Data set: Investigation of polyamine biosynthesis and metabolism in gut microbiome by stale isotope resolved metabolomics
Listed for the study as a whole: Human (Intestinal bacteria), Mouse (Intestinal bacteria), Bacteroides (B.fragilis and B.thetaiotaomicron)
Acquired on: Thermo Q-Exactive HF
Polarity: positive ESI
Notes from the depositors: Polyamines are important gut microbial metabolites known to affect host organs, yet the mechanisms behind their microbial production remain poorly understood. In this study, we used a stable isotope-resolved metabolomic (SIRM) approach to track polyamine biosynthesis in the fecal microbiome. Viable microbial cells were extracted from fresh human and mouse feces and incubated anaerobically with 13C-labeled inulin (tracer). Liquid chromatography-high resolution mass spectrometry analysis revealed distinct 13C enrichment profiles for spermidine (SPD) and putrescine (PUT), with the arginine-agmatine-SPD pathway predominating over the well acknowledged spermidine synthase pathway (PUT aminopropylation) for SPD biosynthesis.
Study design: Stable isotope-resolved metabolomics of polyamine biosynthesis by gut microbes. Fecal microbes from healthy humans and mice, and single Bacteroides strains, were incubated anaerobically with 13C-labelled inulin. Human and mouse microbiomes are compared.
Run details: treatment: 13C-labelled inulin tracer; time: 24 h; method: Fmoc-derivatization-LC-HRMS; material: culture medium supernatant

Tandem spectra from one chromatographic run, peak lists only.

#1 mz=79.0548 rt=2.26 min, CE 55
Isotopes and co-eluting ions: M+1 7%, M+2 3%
<pre>
50.016;9
51.024;48
53.039;342
54.043;13
55.019;14
61.011;38
62.019;8
63.999;103
77.039;53
79.055;1000
</pre>

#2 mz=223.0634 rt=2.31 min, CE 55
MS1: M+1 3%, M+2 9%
<pre>
57.071;32
73.047;368
79.055;68
86.017;27
87.892;28
91.058;564
93.070;212
103.054;40
163.122;120
169.035;124
207.031;61
209.011;1000
210.011;59
214.986;60
</pre>

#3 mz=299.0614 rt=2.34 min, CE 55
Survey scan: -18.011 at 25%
<pre>
73.047;384
91.058;1000
92.057;82
93.054;70
225.043;174
229.019;75
266.998;462
267.999;500
268.997;685
269.996;58
283.030;408
284.030;362
285.028;369
299.062;250
</pre>

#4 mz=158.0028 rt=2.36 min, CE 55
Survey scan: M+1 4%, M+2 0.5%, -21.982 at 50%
<pre>
55.935;174
57.071;21
60.987;31
72.938;73
78.998;260
90.948;45
95.050;31
97.008;1000
106.992;186
120.024;33
125.003;490
125.961;22
128.951;29
146.961;22
</pre>

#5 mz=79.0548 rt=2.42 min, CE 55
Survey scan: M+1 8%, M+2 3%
<pre>
50.016;10
51.024;42
53.039;341
55.019;16
61.011;35
62.019;10
63.998;102
77.039;47
79.055;1000
</pre>

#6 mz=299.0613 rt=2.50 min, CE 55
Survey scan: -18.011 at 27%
<pre>
73.047;498
91.058;1000
92.057;91
225.042;181
226.042;85
227.041;77
229.019;78
266.998;445
267.999;469
268.998;576
283.030;295
284.032;354
285.028;395
299.060;331
</pre>

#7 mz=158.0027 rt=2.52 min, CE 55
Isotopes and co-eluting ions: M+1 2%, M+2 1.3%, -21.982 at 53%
<pre>
55.935;151
72.938;64
78.998;217
90.948;35
95.050;35
97.008;1000
99.044;66
106.992;183
120.024;40
125.003;466
128.951;34
</pre>

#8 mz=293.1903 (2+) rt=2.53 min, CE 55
<pre>
57.071;51
58.066;92
62.061;147
67.055;66
81.070;385
84.081;281
95.086;67
99.044;146
101.024;81
102.092;1000
103.095;42
123.117;324
145.049;388
202.107;324
</pre>

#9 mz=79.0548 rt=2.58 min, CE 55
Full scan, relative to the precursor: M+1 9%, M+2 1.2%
<pre>
50.016;12
51.024;44
53.039;361
54.043;10
55.019;17
61.011;31
63.999;99
77.039;46
79.055;1000
</pre>

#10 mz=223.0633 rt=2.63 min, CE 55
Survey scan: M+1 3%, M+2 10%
<pre>
63.931;26
73.048;232
91.058;507
93.070;173
110.015;33
165.054;58
169.034;43
190.999;47
207.032;69
209.012;1000
210.012;132
214.985;54
</pre>

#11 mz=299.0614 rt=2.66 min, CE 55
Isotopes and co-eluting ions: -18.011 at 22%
<pre>
73.047;514
91.058;1000
93.054;77
225.043;107
226.042;82
227.041;123
229.022;66
266.998;469
267.998;612
268.996;755
283.031;412
284.029;387
285.030;412
299.062;208
</pre>

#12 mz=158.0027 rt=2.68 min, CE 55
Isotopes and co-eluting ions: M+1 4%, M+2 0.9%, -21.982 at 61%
<pre>
55.935;165
60.987;25
72.045;23
72.938;82
78.998;259
90.948;30
95.050;22
97.008;1000
106.992;196
120.024;29
125.003;469
128.951;36
148.018;22
</pre>

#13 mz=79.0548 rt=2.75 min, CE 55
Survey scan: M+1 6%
<pre>
50.016;11
51.024;42
53.039;334
54.043;9
55.019;14
61.011;32
62.019;8
63.998;104
77.039;45
79.055;1000
</pre>

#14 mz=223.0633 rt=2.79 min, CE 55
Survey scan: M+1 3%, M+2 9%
<pre>
73.002;30
73.047;398
79.021;33
91.058;517
93.037;34
93.070;255
105.051;35
140.949;32
169.034;74
207.032;131
209.011;1000
210.011;148
214.985;137
</pre>

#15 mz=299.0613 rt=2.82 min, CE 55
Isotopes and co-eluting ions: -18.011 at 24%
<pre>
73.047;489
91.058;1000
92.057;102
225.043;113
226.043;112
227.040;133
229.113;142
266.998;396
267.999;481
268.996;688
283.030;357
284.032;420
285.029;492
299.061;446
</pre>

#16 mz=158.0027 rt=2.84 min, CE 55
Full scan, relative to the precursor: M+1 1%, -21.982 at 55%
<pre>
53.039;20
55.935;147
60.987;24
72.938;66
78.998;238
90.948;35
95.049;26
97.008;1000
106.992;193
120.024;36
125.003;449
128.951;28
</pre>

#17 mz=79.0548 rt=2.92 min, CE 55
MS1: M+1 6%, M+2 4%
<pre>
50.016;11
51.024;49
53.039;334
54.043;10
55.019;15
61.011;31
62.019;8
63.999;108
72.938;7
77.039;39
79.055;1000
</pre>

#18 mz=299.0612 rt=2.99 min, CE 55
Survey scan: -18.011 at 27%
<pre>
73.047;400
91.058;1000
92.057;87
158.039;77
160.054;366
227.041;85
229.112;161
266.998;508
267.999;488
268.996;498
283.030;471
284.030;418
285.029;378
299.062;221
</pre>

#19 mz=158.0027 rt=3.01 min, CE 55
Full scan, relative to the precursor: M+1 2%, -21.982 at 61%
<pre>
53.039;24
55.935;137
60.987;28
72.938;68
78.998;244
90.948;27
95.049;37
97.008;1000
106.992;178
120.024;34
125.003;429
128.951;23
146.961;21
</pre>

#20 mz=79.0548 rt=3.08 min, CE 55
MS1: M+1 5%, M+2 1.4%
<pre>
50.016;13
51.024;38
53.039;330
54.043;10
55.019;18
61.011;37
62.019;7
63.998;99
77.039;44
79.055;1000
</pre>

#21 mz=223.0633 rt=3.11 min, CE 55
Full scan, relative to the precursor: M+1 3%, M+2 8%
<pre>
61.011;35
73.047;361
79.055;50
91.058;502
92.057;30
93.070;239
94.907;31
121.029;31
151.025;30
169.035;48
207.031;59
209.011;1000
210.012;117
214.985;61
</pre>

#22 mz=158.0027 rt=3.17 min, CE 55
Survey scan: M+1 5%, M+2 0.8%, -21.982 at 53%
<pre>
55.935;138
60.987;25
69.071;21
72.938;79
78.998;243
90.948;31
95.049;22
97.008;1000
106.992;197
107.951;21
120.024;36
125.003;472
128.951;31
</pre>

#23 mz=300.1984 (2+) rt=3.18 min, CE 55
<pre>
57.071;776
58.066;465
81.070;1000
84.081;959
85.065;663
99.044;956
102.092;582
114.565;992
123.117;601
143.094;924
145.049;819
159.065;612
202.107;708
216.123;437
</pre>

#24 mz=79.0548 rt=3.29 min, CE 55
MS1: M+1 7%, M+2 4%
<pre>
50.016;12
51.024;35
53.039;347
55.019;20
61.011;38
62.019;11
63.999;122
77.039;52
79.055;1000
</pre>

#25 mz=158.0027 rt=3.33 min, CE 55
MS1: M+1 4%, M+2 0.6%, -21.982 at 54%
<pre>
53.039;25
55.935;131
57.071;22
72.938;62
78.998;224
90.948;30
95.050;33
97.008;1000
106.992;168
120.024;36
125.003;450
128.950;29
</pre>

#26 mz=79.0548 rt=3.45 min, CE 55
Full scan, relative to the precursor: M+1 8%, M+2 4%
<pre>
50.016;14
51.024;38
53.039;337
54.043;13
55.019;11
61.011;34
62.019;8
63.999;112
77.039;43
79.055;1000
</pre>

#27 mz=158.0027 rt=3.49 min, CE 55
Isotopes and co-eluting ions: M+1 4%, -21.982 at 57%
<pre>
53.039;25
55.935;132
60.987;24
72.938;58
78.998;240
87.044;36
90.948;29
95.050;27
97.008;1000
106.992;191
120.024;38
125.003;439
128.951;32
146.961;22
</pre>

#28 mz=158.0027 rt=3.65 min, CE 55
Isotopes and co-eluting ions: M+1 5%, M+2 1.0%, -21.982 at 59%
<pre>
53.039;27
55.935;117
60.987;30
69.071;27
72.938;66
78.998;248
95.049;31
97.008;1000
97.065;21
106.992;176
120.024;42
125.003;462
</pre>

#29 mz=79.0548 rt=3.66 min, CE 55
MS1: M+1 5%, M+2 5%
<pre>
50.016;16
51.024;37
53.039;323
54.043;12
55.019;18
61.011;41
62.019;8
63.999;122
77.039;46
79.055;1000
</pre>

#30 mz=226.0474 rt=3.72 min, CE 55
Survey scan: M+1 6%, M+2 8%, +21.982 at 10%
<pre>
74.052;93
88.067;148
90.968;82
94.962;26
102.985;51
118.032;41
118.962;80
119.036;48
120.039;1000
134.054;102
136.972;28
154.065;76
181.076;171
199.086;416
</pre>

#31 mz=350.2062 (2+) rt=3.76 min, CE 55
<pre>
58.066;335
81.070;856
84.081;790
99.044;630
101.024;188
102.092;427
114.565;444
115.039;215
123.117;612
143.094;475
145.049;1000
159.065;395
202.107;750
216.123;246
</pre>

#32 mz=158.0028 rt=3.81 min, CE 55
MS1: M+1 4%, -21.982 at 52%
<pre>
55.935;110
72.938;61
78.998;209
90.948;22
95.050;34
97.008;1000
106.992;177
120.024;34
125.003;431
128.951;32
</pre>

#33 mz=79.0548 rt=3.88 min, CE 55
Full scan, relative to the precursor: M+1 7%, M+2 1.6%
<pre>
50.016;10
51.024;36
53.039;337
54.043;14
55.019;17
61.011;34
62.019;9
63.999;111
77.039;37
79.055;1000
</pre>

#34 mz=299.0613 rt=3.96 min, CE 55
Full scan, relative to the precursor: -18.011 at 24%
<pre>
70.066;264
73.047;526
91.058;1000
157.075;109
225.042;221
226.042;99
227.040;61
266.999;516
267.999;480
268.997;506
283.030;551
284.031;312
285.029;392
299.062;337
</pre>

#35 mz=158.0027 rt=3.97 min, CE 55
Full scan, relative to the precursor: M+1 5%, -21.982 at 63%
<pre>
55.935;96
60.987;22
72.938;51
78.998;202
90.948;25
95.050;28
97.008;1000
98.060;21
106.992;163
120.024;35
125.003;423
128.951;21
</pre>

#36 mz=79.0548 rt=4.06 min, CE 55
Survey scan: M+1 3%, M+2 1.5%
<pre>
50.016;11
51.024;42
53.039;345
54.043;8
55.019;17
61.011;38
62.019;9
63.998;127
72.938;8
77.039;43
79.055;1000
</pre>

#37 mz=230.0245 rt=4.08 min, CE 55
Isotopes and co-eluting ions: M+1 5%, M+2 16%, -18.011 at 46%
<pre>
74.007;1000
74.052;44
78.968;163
88.067;97
89.025;83
90.968;53
96.924;48
105.978;40
106.962;169
107.994;548
118.023;167
120.039;372
122.939;118
152.011;95
</pre>

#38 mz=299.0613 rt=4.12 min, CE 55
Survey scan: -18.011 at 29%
<pre>
73.047;380
91.058;1000
92.057;67
93.054;85
160.054;97
225.043;146
227.040;79
266.997;469
267.999;448
268.997;500
283.030;403
284.031;413
285.028;430
299.061;190
</pre>

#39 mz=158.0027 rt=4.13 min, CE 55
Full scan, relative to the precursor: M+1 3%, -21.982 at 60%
<pre>
53.039;23
55.935;101
60.987;29
72.045;22
72.938;40
78.998;240
90.948;24
95.049;37
97.008;1000
106.992;182
120.024;37
125.003;466
</pre>

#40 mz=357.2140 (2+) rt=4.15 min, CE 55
<pre>
58.066;360
81.070;867
84.081;797
91.058;301
99.044;1000
102.092;496
114.565;375
115.039;500
123.117;621
143.094;389
145.049;577
159.065;833
202.107;521
216.123;596
</pre>

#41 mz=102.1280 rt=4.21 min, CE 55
<pre>
55.055;71
57.071;48
58.066;55
59.050;114
60.082;49
60.987;68
69.034;56
73.065;496
74.061;125
74.069;73
74.097;124
78.998;184
97.008;1000
102.128;531
</pre>

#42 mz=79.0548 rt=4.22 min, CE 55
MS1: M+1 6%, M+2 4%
<pre>
50.016;13
51.024;45
53.039;347
54.043;13
55.019;18
61.011;31
62.019;8
63.999;121
77.039;49
79.055;1000
</pre>

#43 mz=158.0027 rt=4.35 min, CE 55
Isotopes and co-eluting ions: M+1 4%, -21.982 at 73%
<pre>
53.040;35
55.935;98
57.071;26
60.987;22
72.045;21
72.938;55
78.998;217
95.050;35
97.008;1000
106.992;181
113.097;39
120.024;39
125.003;422
128.116;29
</pre>

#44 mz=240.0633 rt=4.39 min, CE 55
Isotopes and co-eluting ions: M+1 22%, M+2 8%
<pre>
59.041;93
76.022;37
88.067;168
89.071;30
90.967;84
102.083;105
102.985;77
118.962;146
132.047;31
133.051;40
134.054;1000
135.058;144
136.972;53
</pre>

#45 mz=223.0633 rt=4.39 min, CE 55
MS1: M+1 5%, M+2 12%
<pre>
57.071;45
73.047;256
79.055;67
91.058;638
93.070;249
119.048;41
121.065;36
134.054;40
146.062;39
169.035;69
207.031;108
209.011;1000
210.012;166
214.985;71
</pre>

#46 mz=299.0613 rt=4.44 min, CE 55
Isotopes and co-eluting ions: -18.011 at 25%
<pre>
73.047;541
91.058;1000
92.057;108
93.055;66
199.094;75
225.043;125
227.040;84
266.998;436
267.998;659
268.997;760
283.030;398
284.031;417
285.029;501
299.062;268
</pre>

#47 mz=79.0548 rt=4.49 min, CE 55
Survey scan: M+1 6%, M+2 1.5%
<pre>
50.016;13
51.024;36
53.039;339
54.043;9
55.019;15
61.011;41
62.019;8
63.999;111
77.039;48
79.055;1000
</pre>

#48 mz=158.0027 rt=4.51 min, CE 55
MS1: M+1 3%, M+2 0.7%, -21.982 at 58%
<pre>
53.039;28
55.935;90
57.071;21
72.045;21
72.938;49
78.998;218
90.948;22
95.050;42
97.008;1000
106.992;180
120.024;44
125.003;445
</pre>

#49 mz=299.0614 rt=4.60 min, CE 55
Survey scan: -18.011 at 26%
<pre>
73.047;524
91.058;1000
93.055;52
124.920;52
225.043;75
226.043;59
227.040;68
266.997;411
267.999;688
268.998;451
283.032;333
284.031;290
285.029;414
299.063;180
</pre>

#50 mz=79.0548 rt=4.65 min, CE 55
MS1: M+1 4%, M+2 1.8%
<pre>
50.016;10
51.024;40
53.039;341
54.043;9
55.019;18
61.011;39
62.019;9
63.998;115
77.039;42
79.055;1000
</pre>

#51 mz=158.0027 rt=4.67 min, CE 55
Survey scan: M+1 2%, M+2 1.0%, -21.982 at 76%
<pre>
55.935;87
57.071;22
72.045;20
72.938;39
78.998;218
95.050;37
97.008;1000
106.992;182
120.024;42
125.003;459
128.951;22
148.019;23
</pre>

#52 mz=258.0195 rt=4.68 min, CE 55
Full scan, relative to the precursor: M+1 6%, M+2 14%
<pre>
74.007;485
74.052;85
88.067;45
89.025;37
105.001;475
107.994;290
118.023;60
118.032;92
119.036;45
120.039;1000
134.054;54
154.929;71
168.944;65
173.029;47
</pre>

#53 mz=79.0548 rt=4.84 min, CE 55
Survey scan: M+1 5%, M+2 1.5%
<pre>
50.016;10
51.024;37
53.039;319
54.043;11
55.019;18
61.011;36
62.019;10
63.999;122
77.039;41
79.055;1000
</pre>

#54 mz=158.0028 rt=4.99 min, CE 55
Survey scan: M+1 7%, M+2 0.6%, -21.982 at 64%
<pre>
53.040;23
55.055;21
55.935;77
72.045;29
72.938;34
78.998;189
95.050;39
97.008;1000
106.992;171
120.024;46
125.003;442
128.951;23
</pre>

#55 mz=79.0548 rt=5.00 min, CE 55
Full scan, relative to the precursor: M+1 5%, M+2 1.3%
<pre>
50.016;12
51.024;48
53.039;358
54.043;12
55.019;19
61.011;35
62.019;10
63.999;124
77.039;48
79.055;1000
</pre>

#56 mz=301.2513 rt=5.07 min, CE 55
<pre>
72.072;222
87.090;341
100.094;265
113.097;437
115.113;295
117.128;318
126.100;213
128.116;410
130.132;203
141.119;466
156.138;317
158.154;231
171.157;1000
201.195;229
</pre>

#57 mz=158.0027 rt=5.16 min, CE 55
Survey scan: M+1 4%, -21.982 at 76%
<pre>
53.039;35
55.935;69
57.071;22
72.045;21
72.938;32
78.998;188
95.050;40
97.008;1000
106.992;155
120.024;37
125.003;441
</pre>

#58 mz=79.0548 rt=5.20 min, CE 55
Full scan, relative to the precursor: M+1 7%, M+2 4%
<pre>
50.016;13
51.024;47
53.039;354
54.043;10
55.019;14
61.011;43
62.019;9
63.999;126
77.039;49
79.055;1000
</pre>

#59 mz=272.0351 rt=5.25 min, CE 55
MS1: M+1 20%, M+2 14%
<pre>
57.071;56
59.041;295
74.007;568
76.067;60
88.067;159
90.968;72
102.083;71
104.044;169
105.001;979
107.994;487
132.048;56
134.054;1000
135.058;146
168.945;172
</pre>

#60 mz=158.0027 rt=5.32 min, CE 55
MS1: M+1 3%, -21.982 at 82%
<pre>
53.039;44
55.935;70
57.034;21
57.071;30
60.987;23
72.045;33
72.938;30
78.998;202
95.050;59
97.008;1000
106.992;156
120.024;51
125.002;459
148.018;23
</pre>

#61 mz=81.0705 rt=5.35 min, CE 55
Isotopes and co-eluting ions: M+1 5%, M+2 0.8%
<pre>
53.003;22
53.039;155
65.039;32
66.047;24
79.055;715
81.070;1000
</pre>

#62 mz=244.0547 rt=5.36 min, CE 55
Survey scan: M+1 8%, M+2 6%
<pre>
68.014;95
69.071;32
70.066;37
83.999;26
103.013;47
120.081;25
130.004;58
131.007;1000
132.011;23
198.013;78
</pre>

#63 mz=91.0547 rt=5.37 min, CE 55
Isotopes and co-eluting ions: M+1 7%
<pre>
65.039;157
66.043;6
91.055;1000
</pre>

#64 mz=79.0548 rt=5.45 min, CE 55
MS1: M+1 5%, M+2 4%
<pre>
50.016;11
51.024;47
53.039;325
55.019;16
61.011;38
62.019;12
63.944;9
63.999;115
77.039;48
79.055;1000
</pre>

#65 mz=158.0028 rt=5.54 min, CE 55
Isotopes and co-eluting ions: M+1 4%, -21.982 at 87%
<pre>
53.039;35
55.935;63
57.071;26
72.045;38
72.938;26
78.998;158
95.050;52
97.008;1000
106.992;147
120.024;47
125.003;435
148.018;22
</pre>

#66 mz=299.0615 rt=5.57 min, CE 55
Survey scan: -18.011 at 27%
<pre>
73.048;260
91.058;525
93.055;42
130.065;1000
225.042;68
227.021;48
227.041;49
266.998;286
268.001;249
268.997;423
283.031;156
284.031;181
285.029;218
299.061;125
</pre>

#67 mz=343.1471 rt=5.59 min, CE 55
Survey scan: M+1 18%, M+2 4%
<pre>
58.066;63
74.024;641
102.055;1000
103.059;41
178.078;365
179.085;923
180.089;84
</pre>

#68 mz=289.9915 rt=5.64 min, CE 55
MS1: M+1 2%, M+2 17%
<pre>
62.052;80
74.007;432
74.052;149
76.022;380
86.060;106
88.067;829
89.075;285
91.975;346
107.994;250
109.002;1000
118.023;79
118.032;95
120.039;897
153.019;203
</pre>

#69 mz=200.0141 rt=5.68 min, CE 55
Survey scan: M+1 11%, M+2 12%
<pre>
55.055;57
62.052;86
74.007;877
74.097;171
88.067;137
89.025;55
107.994;368
110.939;1000
111.944;87
112.935;82
115.054;98
118.023;66
120.039;219
138.970;52
</pre>

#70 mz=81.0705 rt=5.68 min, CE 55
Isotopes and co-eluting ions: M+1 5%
<pre>
53.003;27
53.039;169
54.043;15
56.966;17
65.039;35
66.047;23
79.055;723
81.070;1000
</pre>

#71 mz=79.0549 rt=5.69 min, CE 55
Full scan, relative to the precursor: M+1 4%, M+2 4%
<pre>
50.016;10
51.024;45
53.003;8
53.039;344
54.043;13
55.019;18
61.011;45
62.019;9
63.999;146
77.039;53
79.055;1000
</pre>

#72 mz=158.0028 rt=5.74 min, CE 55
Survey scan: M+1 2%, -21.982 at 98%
<pre>
53.040;39
55.935;71
57.034;20
57.071;28
72.045;31
72.938;34
78.998;178
95.050;52
97.008;1000
106.992;134
120.024;51
125.003;448
148.019;23
</pre>

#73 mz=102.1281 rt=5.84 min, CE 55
<pre>
55.055;77
58.066;74
59.050;161
60.082;57
60.987;73
61.029;67
69.034;77
73.066;625
74.061;167
74.069;81
74.097;168
78.998;179
97.008;1000
102.128;816
</pre>

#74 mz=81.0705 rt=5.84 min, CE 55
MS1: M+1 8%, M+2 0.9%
<pre>
53.003;28
53.039;191
54.043;16
55.055;18
56.966;15
65.039;30
66.047;27
79.055;701
81.070;1000
</pre>

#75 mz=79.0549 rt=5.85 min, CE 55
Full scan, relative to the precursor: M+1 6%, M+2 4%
<pre>
50.016;9
51.024;41
53.039;322
54.043;13
55.019;15
61.011;39
62.019;16
63.999;128
77.039;45
79.055;1000
</pre>

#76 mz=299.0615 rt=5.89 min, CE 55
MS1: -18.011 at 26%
<pre>
73.047;357
91.058;1000
93.054;96
225.043;73
226.043;112
227.021;74
227.041;87
266.999;482
267.999;449
268.998;553
283.030;375
284.030;378
285.030;357
299.061;330
</pre>

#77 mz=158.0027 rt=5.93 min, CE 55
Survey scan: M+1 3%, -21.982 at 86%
<pre>
53.039;40
55.935;60
57.034;22
57.071;50
60.987;24
72.045;32
72.938;32
78.998;188
95.050;43
97.008;1000
99.044;36
106.992;166
120.024;44
125.003;440
</pre>

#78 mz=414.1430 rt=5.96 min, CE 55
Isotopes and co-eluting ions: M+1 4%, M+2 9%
<pre>
55.019;842
98.078;559
113.097;791
120.978;562
126.100;473
138.095;673
139.103;698
141.119;900
152.107;468
154.122;932
155.098;635
170.117;970
172.133;722
183.121;1000
</pre>

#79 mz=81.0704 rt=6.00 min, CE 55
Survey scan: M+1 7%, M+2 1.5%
<pre>
53.003;26
53.039;183
54.043;16
55.055;16
65.039;32
66.047;24
79.055;739
81.070;1000
</pre>

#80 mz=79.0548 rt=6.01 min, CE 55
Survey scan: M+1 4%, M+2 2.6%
<pre>
50.016;9
51.024;40
53.039;338
54.043;13
55.019;14
61.011;44
62.019;14
63.999;137
77.039;47
79.055;1000
</pre>

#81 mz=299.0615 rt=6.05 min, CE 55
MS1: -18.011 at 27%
<pre>
73.047;337
91.058;1000
92.057;77
93.055;92
225.042;83
227.040;92
229.021;78
266.997;391
267.999;419
268.997;608
283.029;390
284.031;301
285.029;435
299.062;189
</pre>

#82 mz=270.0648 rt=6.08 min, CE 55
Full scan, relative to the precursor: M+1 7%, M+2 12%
<pre>
55.055;36
57.071;1000
58.074;35
69.071;31
74.007;117
78.968;117
85.065;153
96.924;54
106.962;234
107.994;222
122.939;173
128.107;30
140.950;48
160.079;66
</pre>

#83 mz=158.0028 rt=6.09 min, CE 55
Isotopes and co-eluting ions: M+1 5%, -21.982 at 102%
<pre>
53.039;43
55.935;57
57.071;45
72.045;32
72.938;28
78.998;176
95.049;72
97.008;1000
97.065;25
106.992;145
120.024;39
125.003;391
148.019;27
</pre>

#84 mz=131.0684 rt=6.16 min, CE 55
<pre>
86.097;29
88.113;1000
89.116;118
131.068;93
</pre>

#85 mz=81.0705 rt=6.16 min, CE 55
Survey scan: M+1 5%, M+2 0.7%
<pre>
53.003;22
53.039;166
56.966;20
65.039;32
66.047;25
79.055;691
81.070;1000
</pre>

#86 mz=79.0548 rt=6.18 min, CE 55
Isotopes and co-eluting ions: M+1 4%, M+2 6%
<pre>
50.016;8
51.024;41
53.039;329
54.043;10
55.019;15
61.011;42
62.019;8
63.999;129
77.039;46
79.055;1000
</pre>

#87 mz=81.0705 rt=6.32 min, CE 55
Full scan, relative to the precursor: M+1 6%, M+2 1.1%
<pre>
53.003;27
53.039;170
54.043;17
56.966;15
65.039;31
66.047;20
79.055;704
81.070;1000
</pre>

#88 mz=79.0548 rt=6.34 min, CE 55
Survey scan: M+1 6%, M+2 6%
<pre>
50.016;15
51.024;44
53.039;375
54.043;10
55.019;17
61.011;43
62.019;15
63.999;145
77.039;45
79.055;1000
</pre>

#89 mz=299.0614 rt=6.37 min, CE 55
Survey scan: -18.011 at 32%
<pre>
73.047;395
74.047;64
91.058;1000
92.057;75
93.055;106
226.044;82
227.041;83
266.999;514
267.999;495
268.997;723
283.029;420
284.031;390
285.029;364
299.061;200
</pre>

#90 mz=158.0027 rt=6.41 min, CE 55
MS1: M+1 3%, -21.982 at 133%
<pre>
53.039;56
55.055;22
55.935;61
57.034;30
57.071;39
72.045;35
72.938;21
78.998;167
95.049;78
97.008;1000
106.992;144
120.024;50
125.003;417
148.018;25
</pre>

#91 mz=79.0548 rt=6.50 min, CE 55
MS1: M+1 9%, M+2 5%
<pre>
50.016;8
51.024;40
53.039;350
54.043;9
55.019;14
61.011;42
62.019;14
63.999;126
77.039;47
79.055;1000
</pre>
